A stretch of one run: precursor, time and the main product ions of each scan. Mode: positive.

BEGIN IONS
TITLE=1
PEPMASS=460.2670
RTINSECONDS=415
148.0563 14
153.0607 16
163.1429 16
181.0582 13
181.1541 26
185.0522 27
198.1814 100
199.0679 42
227.0622 17
228.0471 13
245.0732 18
250.1781 14
268.1893 13
295.1991 19
END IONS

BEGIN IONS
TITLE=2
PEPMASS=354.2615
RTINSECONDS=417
121.0955 25
129.1032 26
139.9180 40
149.0551 23
154.1187 53
175.1436 37
179.1024 29
194.1129 39
225.0894 25
230.0293 23
278.2424 34
295.2749 39
352.2456 29
354.2613 100
END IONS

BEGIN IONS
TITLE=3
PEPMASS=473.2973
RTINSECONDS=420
123.0760 33
144.0599 83
161.0868 59
170.1127 30
181.0575 31
194.1115 100
198.1830 39
199.0678 32
212.1210 34
213.0869 36
262.0260 33
277.0558 39
336.2507 30
347.1763 32
END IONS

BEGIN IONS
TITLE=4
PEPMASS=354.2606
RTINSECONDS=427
149.0185 38
166.1168 11
194.1107 13
196.9214 13
211.9288 22
238.9166 76
240.9152 38
242.9113 11
256.9270 41
258.9268 18
276.9353 12
295.2723 18
352.2444 22
354.2602 100
END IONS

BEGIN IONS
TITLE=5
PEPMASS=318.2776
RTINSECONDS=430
135.0740 1
155.1016 1
203.1393 12
219.1707 100
220.1745 17
221.1776 2
END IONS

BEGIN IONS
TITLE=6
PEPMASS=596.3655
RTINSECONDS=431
194.1118 3
211.1392 3
284.1549 3
312.0402 3
381.1729 3
422.2045 3
435.2612 3
440.2115 2
564.3387 6
578.3552 64
579.3570 20
580.3581 6
594.3286 4
596.3655 100
END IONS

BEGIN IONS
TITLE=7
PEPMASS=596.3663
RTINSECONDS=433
171.1424 4
194.1117 8
225.0417 4
267.0749 2
284.1553 3
354.2639 3
387.1341 3
422.2021 5
481.2645 3
578.3563 99
579.3583 30
580.3608 6
594.3306 3
596.3660 100
END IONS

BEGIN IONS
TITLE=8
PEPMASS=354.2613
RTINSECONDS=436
227.2143 5
241.2302 5
276.0425 7
292.2254 10
309.2953 8
311.3114 85
312.3144 18
329.3230 75
330.3256 19
339.2350 8
351.2149 8
352.2449 27
352.3391 30
354.2609 100
END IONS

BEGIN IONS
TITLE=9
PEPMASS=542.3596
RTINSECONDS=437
194.1106 18
195.1095 29
198.1819 33
212.1359 100
213.1199 84
213.1375 22
214.1238 13
226.0785 25
230.1469 33
285.2145 12
292.1283 13
310.1386 84
311.1424 28
313.2112 26
END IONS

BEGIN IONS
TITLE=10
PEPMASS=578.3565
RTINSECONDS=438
171.1447 3
250.1758 7
251.1787 3
266.1457 4
271.0594 2
335.1944 2
363.1639 2
422.2020 3
435.2599 4
463.2517 2
498.9371 4
562.3308 2
576.4028 4
578.3550 100
END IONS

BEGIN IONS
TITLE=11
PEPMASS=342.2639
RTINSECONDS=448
121.0969 5
135.1108 9
137.0904 5
149.0910 8
154.1172 7
167.1389 5
183.1701 6
194.9373 6
198.0625 9
240.2294 100
241.2326 14
258.0846 14
308.2926 9
309.2940 5
END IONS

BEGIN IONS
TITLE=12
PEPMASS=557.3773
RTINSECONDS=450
182.1130 11
198.1813 30
209.1250 27
226.0792 18
226.1519 100
227.1359 77
228.1392 9
244.1633 20
285.2153 11
306.1431 10
307.1277 11
313.2111 23
324.1547 100
325.1573 17
END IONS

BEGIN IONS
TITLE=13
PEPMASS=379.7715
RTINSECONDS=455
180.0956 4
194.1115 14
195.1158 4
208.1271 15
210.1065 5
211.1412 3
227.0581 3
261.2195 3
279.2303 4
318.2414 11
332.2182 8
336.2502 100
337.2542 17
378.2257 11
END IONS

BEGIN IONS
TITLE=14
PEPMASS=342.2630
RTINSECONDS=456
119.0802 14
121.0970 13
123.1104 18
135.1115 27
149.0184 27
149.1275 14
154.1189 13
155.1023 23
169.1162 15
173.1284 17
183.1332 14
205.1553 13
240.2295 100
243.2072 14
END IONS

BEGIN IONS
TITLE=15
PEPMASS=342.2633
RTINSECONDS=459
119.0797 21
121.0954 26
125.0899 19
133.0949 18
135.1115 17
139.1064 17
149.0907 24
149.1271 20
155.1005 20
163.1445 18
170.1132 20
240.2289 100
241.2314 31
261.2178 20
END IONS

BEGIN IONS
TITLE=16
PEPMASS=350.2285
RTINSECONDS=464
133.9248 36
176.8642 37
178.8599 38
180.0968 34
185.8873 35
194.1112 100
217.1906 31
219.1712 41
236.1230 42
251.0364 39
262.1388 49
276.1567 79
303.2794 42
350.2288 50
END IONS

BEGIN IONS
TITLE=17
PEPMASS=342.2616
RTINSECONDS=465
155.1021 11
177.1597 18
219.2071 11
233.2234 25
240.2293 23
243.2077 39
261.2192 100
262.2220 19
277.2134 16
278.2457 23
279.2306 90
280.2327 19
296.2568 26
339.2334 11
END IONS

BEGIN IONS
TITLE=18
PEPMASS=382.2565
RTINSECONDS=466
180.0954 12
194.1107 20
204.9562 6
208.1282 11
210.1064 8
212.1206 6
285.1252 7
293.2585 6
318.2417 7
319.2419 6
334.2368 8
336.2505 100
337.2535 19
382.2569 13
END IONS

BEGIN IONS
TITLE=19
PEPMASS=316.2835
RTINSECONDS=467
121.0966 24
123.1124 27
133.0956 52
135.0745 20
135.1111 25
147.1124 22
179.1387 47
180.1413 29
217.1909 21
219.1710 66
255.2309 21
256.2612 52
270.2781 100
271.2798 21
END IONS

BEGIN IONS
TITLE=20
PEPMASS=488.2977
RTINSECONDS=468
133.0804 43
180.0949 64
194.1116 69
197.0453 57
226.2137 80
239.0588 44
276.1976 46
277.2148 59
283.1760 41
318.2385 100
319.2440 48
334.2329 81
336.2473 46
469.1313 44
END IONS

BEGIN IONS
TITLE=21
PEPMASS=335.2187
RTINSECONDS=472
117.9300 29
137.0903 31
149.0905 33
149.9486 30
158.9573 43
164.8675 47
174.1219 35
254.8674 39
259.1695 33
302.2831 31
331.2085 61
332.2165 100
332.2924 30
333.2113 38
END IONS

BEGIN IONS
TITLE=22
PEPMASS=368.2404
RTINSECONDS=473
149.0172 24
151.0909 39
155.0804 24
161.1267 18
194.1117 100
206.1114 66
220.1273 16
252.1173 46
268.2607 71
306.2775 16
308.2932 39
309.2991 17
324.3275 15
366.2265 18
END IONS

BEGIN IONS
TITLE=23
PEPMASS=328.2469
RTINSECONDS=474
147.1101 55
149.1270 49
151.1072 51
161.1264 70
165.1236 99
167.1385 51
179.1397 54
181.1177 100
193.1199 46
195.1341 64
234.0421 44
235.8326 47
277.2157 100
291.1929 59
END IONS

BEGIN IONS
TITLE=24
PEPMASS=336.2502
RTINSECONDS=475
117.9285 40
141.9167 61
143.9148 46
149.9466 76
153.9439 55
154.1178 82
180.1689 77
210.2171 52
214.9486 40
259.1658 60
278.2485 74
302.2832 100
303.2843 74
336.2507 47
END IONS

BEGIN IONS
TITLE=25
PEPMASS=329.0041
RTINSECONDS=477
155.1018 6
165.1226 14
174.9875 100
176.9850 35
181.1174 8
182.1493 17
250.9976 18
252.9949 15
259.2034 8
277.2147 47
278.2185 12
291.1938 6
293.2094 7
294.2415 24
END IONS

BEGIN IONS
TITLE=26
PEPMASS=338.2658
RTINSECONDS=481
117.9296 53
121.0967 45
135.1109 38
147.1133 40
152.1008 48
159.1105 56
164.8678 43
177.1580 39
186.2181 43
210.2185 84
240.2287 100
302.2820 53
336.2500 49
338.2660 100
END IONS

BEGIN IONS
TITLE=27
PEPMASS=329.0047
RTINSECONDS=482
153.1224 8
170.1132 13
174.9879 44
176.9852 15
181.1178 8
198.1453 14
249.2184 9
250.9977 12
259.2035 11
277.2147 100
278.2173 21
293.2097 9
294.2409 39
295.2446 8
END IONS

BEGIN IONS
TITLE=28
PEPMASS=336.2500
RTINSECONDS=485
123.1109 20
145.0966 23
151.9446 33
158.9549 41
165.1234 20
184.9068 19
194.1099 47
200.1970 21
201.1223 20
213.1206 19
246.1949 27
255.8667 21
257.0779 19
336.2511 100
END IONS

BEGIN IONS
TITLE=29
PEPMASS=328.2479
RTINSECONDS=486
121.0959 11
133.0963 9
135.0751 14
139.1056 9
149.0907 17
151.1068 15
179.1388 100
180.1435 10
193.1544 12
195.1339 30
247.2037 9
259.2033 10
277.2153 16
284.2932 45
END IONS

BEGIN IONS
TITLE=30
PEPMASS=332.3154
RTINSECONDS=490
135.1109 2
139.0713 2
159.1116 2
164.8687 2
167.1378 2
176.1391 2
179.1392 2
180.1410 2
252.2658 2
284.2929 100
285.2961 20
290.2092 2
314.3036 8
332.3143 14
END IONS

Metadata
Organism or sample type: Aspergillus nidulans
MS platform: impact II
Run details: medium: AF6; strain: FGSC A4; method: Bruker impact II
Project: Aspergillus nidulans FGSC A4 in different media
MassIVE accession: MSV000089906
